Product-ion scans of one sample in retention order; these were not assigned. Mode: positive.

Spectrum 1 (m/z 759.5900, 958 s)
mass <- c(184.0738, 281.0508, 123.0422, 700.4658, 185.0782, 640.4391, 699.4720, 415.0369, 149.0456, 283.2563)
y <- c(100, 15, 13, 13, 12, 11, 8, 8, 8, 8)

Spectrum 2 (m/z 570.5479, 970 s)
mass <- c(553.4001, 272.2964, 225.2107, 552.3177, 254.2573, 328.2983, 496.4992, 311.2405, 562.0474, 535.4045)
y <- c(100, 54, 27, 17, 15, 13, 9, 8, 8, 8)

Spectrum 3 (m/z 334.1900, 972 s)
mass <- c(317.1388, 316.2695, 215.1964, 113.0247, 101.0878, 299.1495, 171.1170, 115.0582, 157.0773, 169.1391)
y <- c(100, 80, 35, 31, 29, 28, 27, 26, 21, 18)

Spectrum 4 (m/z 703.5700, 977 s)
mass <- c(184.0540, 185.0663, 684.7076, 685.6818, 186.0892)
y <- c(100, 22, 12, 8, 5)

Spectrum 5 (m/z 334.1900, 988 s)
mass <- c(317.2273, 316.3085, 215.2326, 115.0563, 157.1559, 169.1754, 113.1345, 299.1488, 171.0862, 274.2349)
y <- c(100, 70, 40, 34, 26, 24, 23, 21, 19, 14)

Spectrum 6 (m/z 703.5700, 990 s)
mass <- c(184.0653, 185.0637, 685.5912, 186.0666, 684.5687, 671.5334, 686.5640, 645.4720)
y <- c(100, 27, 16, 9, 7, 3, 3, 2)

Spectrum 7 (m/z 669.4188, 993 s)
mass <- c(611.4952, 651.6230, 539.2027, 311.2128, 609.3389, 425.3095, 312.3294, 652.5148, 581.3193, 660.6744)
y <- c(100, 63, 62, 56, 41, 36, 35, 32, 25, 22)

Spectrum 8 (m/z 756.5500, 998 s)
mass <- c(184.0623, 185.0596, 186.0628, 571.5907, 615.6791)
y <- c(100, 23, 7, 2, 2)

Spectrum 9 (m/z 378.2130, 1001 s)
mass <- c(360.2817, 361.2182, 99.0975, 157.0693, 115.0533, 97.0820, 101.0455, 318.1454, 369.4032, 141.1316)
y <- c(100, 67, 42, 42, 32, 30, 25, 25, 24, 24)

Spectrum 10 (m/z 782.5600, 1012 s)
mass <- c(184.0568, 185.0627, 186.0361)
y <- c(100, 19, 3)

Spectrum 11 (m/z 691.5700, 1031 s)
mass <- c(184.0737, 185.0773, 186.0779, 125.0000)
y <- c(100, 25, 11, 4)

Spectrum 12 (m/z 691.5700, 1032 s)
mass <- c(184.0468, 185.0394, 673.5959, 186.0394, 593.5760, 672.5944, 592.5201, 567.5634)
y <- c(100, 29, 12, 10, 7, 5, 5, 2)

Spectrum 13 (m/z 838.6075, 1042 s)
mass <- c(780.6752, 653.5874, 779.5681, 778.6842, 820.6155, 821.5002, 524.2956, 803.7467)
y <- c(100, 13, 8, 6, 4, 2, 2, 2)

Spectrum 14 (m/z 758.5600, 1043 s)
mass <- c(184.0655, 185.0240, 758.5541, 186.0419)
y <- c(100, 22, 5, 5)

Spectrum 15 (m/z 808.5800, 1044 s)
mass <- c(184.0491, 185.0355, 186.0579)
y <- c(100, 17, 2)

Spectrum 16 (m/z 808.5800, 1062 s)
mass <- c(184.0547, 748.5143, 185.0191, 749.4987, 747.6637, 624.5086, 808.5919, 186.0231)
y <- c(100, 54, 17, 13, 12, 4, 4, 2)

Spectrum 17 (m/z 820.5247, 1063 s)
mass <- c(162.9561, 761.4519, 184.0738, 820.5220, 599.5052, 319.1948, 637.4622, 542.2917, 185.0778)
y <- c(100, 52, 23, 20, 19, 6, 4, 4, 3)

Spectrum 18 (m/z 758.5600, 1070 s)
mass <- c(184.0721, 185.0531, 186.0663)
y <- c(100, 23, 5)

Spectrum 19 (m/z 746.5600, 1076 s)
mass <- c(184.0628, 185.0304, 622.5769, 186.0466, 621.6105)
y <- c(100, 22, 8, 6, 4)

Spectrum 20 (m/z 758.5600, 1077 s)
mass <- c(184.0582, 185.0364, 186.0497)
y <- c(100, 22, 5)

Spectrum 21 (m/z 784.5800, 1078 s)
mass <- c(184.0417, 185.0077, 724.5168, 725.4877, 186.0079)
y <- c(100, 17, 8, 6, 2)

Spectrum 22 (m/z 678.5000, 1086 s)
mass <- c(537.4793, 184.0738, 536.4761, 535.4721, 678.4991, 109.1013, 133.0864, 95.0851, 121.1013, 291.2332)
y <- c(100, 28, 12, 8, 6, 5, 5, 4, 4, 4)

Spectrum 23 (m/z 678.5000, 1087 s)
mass <- c(537.4932, 536.6105, 535.6448, 661.5417)
y <- c(100, 16, 12, 2)

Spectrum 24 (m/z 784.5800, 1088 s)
mass <- c(184.0870, 185.0391)
y <- c(100, 16)

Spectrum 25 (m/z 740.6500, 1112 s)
mass <- c(184.0685, 185.0505, 722.7442, 186.0233, 599.5261, 710.5598, 711.2324, 723.5084)
y <- c(100, 23, 13, 8, 6, 5, 4, 2)

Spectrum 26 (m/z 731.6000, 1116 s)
mass <- c(184.0737, 185.0773, 186.0779, 124.9994)
y <- c(100, 27, 11, 3)

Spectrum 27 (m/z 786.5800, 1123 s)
mass <- c(184.0738, 185.0774, 186.0782, 187.0816, 125.0000, 645.4863)
y <- c(100, 39, 36, 7, 6, 4)

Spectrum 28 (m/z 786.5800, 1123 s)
mass <- c(184.0652, 185.0535, 186.0338, 743.4999, 645.5152, 187.0297, 663.5378)
y <- c(100, 42, 36, 20, 17, 9, 2)

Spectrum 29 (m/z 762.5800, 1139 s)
mass <- c(184.0737, 186.0780, 185.0773, 187.0813, 125.0000)
y <- c(100, 43, 41, 10, 5)

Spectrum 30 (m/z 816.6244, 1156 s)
mass <- c(184.0685, 674.9536, 675.6627, 504.4690, 758.7485, 550.5206, 757.6675, 502.3438, 505.4397, 526.4025)
y <- c(100, 44, 39, 18, 16, 15, 14, 12, 11, 6)

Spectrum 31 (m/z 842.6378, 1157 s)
mass <- c(659.5024, 184.0738, 146.9822, 637.5231, 783.4954, 257.0578, 318.9220, 641.1447, 835.2961, 711.7498)
y <- c(100, 53, 42, 16, 11, 3, 3, 3, 3, 3)

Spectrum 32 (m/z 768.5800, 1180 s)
mass <- c(184.0964, 185.0664, 527.4005, 526.4290, 186.0867)
y <- c(100, 19, 8, 4, 3)

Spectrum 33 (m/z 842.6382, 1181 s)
mass <- c(784.7629, 783.6967, 184.0672, 782.7500, 550.4913, 767.7455, 528.5417, 659.6855)
y <- c(100, 60, 13, 8, 4, 3, 3, 3)

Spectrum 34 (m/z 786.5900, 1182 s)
mass <- c(184.0733, 185.0456, 186.0675)
y <- c(100, 17, 2)

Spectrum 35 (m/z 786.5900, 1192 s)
mass <- c(184.0393, 185.0106, 743.4352, 185.9988)
y <- c(100, 17, 4, 3)

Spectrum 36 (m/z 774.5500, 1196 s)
mass <- c(184.0450, 390.2875, 185.0318, 385.2399, 756.5657, 650.5787, 649.5550, 186.0419)
y <- c(100, 57, 19, 15, 11, 4, 4, 4)

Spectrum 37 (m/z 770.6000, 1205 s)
mass <- c(184.0487, 185.0510, 186.0707)
y <- c(100, 20, 3)

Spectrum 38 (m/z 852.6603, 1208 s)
mass <- c(793.6307, 735.7518, 794.7349, 792.7108, 834.8666, 734.7719, 817.6602, 669.6993, 490.5213, 478.4901)
y <- c(100, 45, 42, 21, 15, 15, 11, 10, 10, 9)

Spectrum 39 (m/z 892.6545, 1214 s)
mass <- c(834.6974, 761.6849, 833.6264, 760.6634, 490.5137, 874.7485, 832.6246, 756.6835)
y <- c(100, 17, 9, 5, 4, 3, 3, 2)

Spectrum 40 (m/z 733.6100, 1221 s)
mass <- c(184.0737, 185.0773, 186.0781, 125.0000)
y <- c(100, 26, 10, 2)

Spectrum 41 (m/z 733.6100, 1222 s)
mass <- c(184.0446, 185.0607, 715.6423, 186.0967)
y <- c(100, 30, 17, 10)

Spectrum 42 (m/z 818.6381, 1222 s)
mass <- c(760.7722, 759.6329, 184.0773, 818.6422, 758.6686, 689.8925, 801.9190, 690.6976, 676.8460, 478.4182)
y <- c(100, 37, 24, 8, 7, 6, 5, 3, 3, 2)

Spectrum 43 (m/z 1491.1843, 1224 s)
mass <- c(943.7051, 760.6699, 731.6503, 774.6818, 745.6887)
y <- c(100, 67, 51, 9, 3)

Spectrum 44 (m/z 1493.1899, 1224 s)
mass <- c(944.8013, 761.7172, 945.7738, 943.8324, 732.6743, 760.7204, 731.7030, 762.7109, 733.6834, 775.8550)
y <- c(100, 62, 58, 49, 49, 44, 32, 31, 23, 6)

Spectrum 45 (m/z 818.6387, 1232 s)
mass <- c(760.7447, 184.0757, 759.7692, 758.9890, 801.7523, 504.5176, 677.3884, 691.0221, 690.0406, 552.3892)
y <- c(100, 30, 18, 7, 5, 5, 4, 3, 3, 2)

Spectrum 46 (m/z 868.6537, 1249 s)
mass <- c(810.8174, 809.6723, 808.7421, 502.4199, 506.4739, 584.4950, 504.5344, 464.4697, 851.8089, 530.4930)
y <- c(100, 24, 17, 14, 5, 4, 3, 3, 2, 2)

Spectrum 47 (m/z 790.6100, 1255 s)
mass <- c(184.0739, 185.0775, 186.0782, 187.0816, 125.0002)
y <- c(100, 42, 41, 9, 4)

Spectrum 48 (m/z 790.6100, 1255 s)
mass <- c(184.0922, 185.0915, 186.0929, 187.1112)
y <- c(100, 48, 45, 10)

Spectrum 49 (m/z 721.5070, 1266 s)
mass <- c(184.0738, 185.0770, 280.2993, 186.0779, 495.2591, 607.3936, 488.2210, 431.2267, 326.2423, 372.1966)
y <- c(100, 20, 13, 7, 6, 5, 5, 5, 4, 4)

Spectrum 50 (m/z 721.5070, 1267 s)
mass <- c(184.1532, 597.5212, 591.4678, 185.1635, 703.7819, 575.7406, 580.7565, 633.5760, 283.2855, 496.4007)
y <- c(100, 31, 16, 16, 14, 13, 10, 9, 9, 9)

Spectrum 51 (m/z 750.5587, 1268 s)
mass <- c(184.0738, 185.0775, 146.9822, 186.0784, 626.5230, 387.2898, 604.5404, 551.3263, 603.5369, 361.2747)
y <- c(100, 22, 15, 8, 8, 6, 5, 3, 2, 2)

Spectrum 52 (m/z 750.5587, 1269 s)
mass <- c(625.5992, 184.0926, 626.6346, 364.2899, 392.4482, 390.2735, 185.0549, 732.6427, 663.5398, 707.5300)
y <- c(100, 90, 81, 25, 18, 17, 16, 11, 10, 9)

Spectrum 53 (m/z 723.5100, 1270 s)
mass <- c(664.6001, 663.5940, 599.6171, 705.6360, 184.0725, 625.7594, 598.4508, 706.6359, 704.8862, 186.0950)
y <- c(100, 47, 45, 39, 24, 21, 18, 14, 11, 11)

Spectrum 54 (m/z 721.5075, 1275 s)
mass <- c(184.0737, 185.0773, 186.0782, 125.0003)
y <- c(100, 24, 16, 3)

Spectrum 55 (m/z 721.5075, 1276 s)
mass <- c(184.0748, 185.0737, 186.0915, 703.6624, 597.5778, 480.3547, 704.8736, 663.2056, 481.5013)
y <- c(100, 26, 10, 8, 3, 3, 2, 2, 2)

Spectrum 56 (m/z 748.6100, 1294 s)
mass <- c(184.0430, 185.0696, 186.0626)
y <- c(100, 20, 5)

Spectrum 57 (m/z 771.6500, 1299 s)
mass <- c(184.0439, 630.6462, 753.7148, 629.6871, 711.5817, 185.0455, 502.5074, 712.6055, 631.3288)
y <- c(100, 75, 10, 9, 8, 7, 3, 2, 2)

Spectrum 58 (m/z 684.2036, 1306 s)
mass <- c(341.0189, 359.0295, 355.0711, 221.0851, 429.0900, 149.0453, 225.0437, 285.0104, 281.0519, 239.0956)
y <- c(100, 94, 75, 49, 46, 32, 32, 21, 18, 18)

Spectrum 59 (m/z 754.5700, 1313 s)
mass <- c(393.3641, 392.3508, 394.3227, 736.7781, 362.3859, 735.7040, 361.3266, 363.3208, 613.7473)
y <- c(100, 67, 51, 40, 23, 14, 14, 13, 3)

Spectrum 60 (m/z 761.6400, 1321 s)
mass <- c(184.0727, 185.0541, 743.6044, 186.0254)
y <- c(100, 29, 20, 10)

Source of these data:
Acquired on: LTQ Velos ETD
Study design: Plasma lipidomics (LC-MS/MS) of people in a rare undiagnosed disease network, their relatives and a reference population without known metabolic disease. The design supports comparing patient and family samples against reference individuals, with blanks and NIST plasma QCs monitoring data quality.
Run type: pooled QC
Method: LC-MS/MS lipidomics positive mode
Project: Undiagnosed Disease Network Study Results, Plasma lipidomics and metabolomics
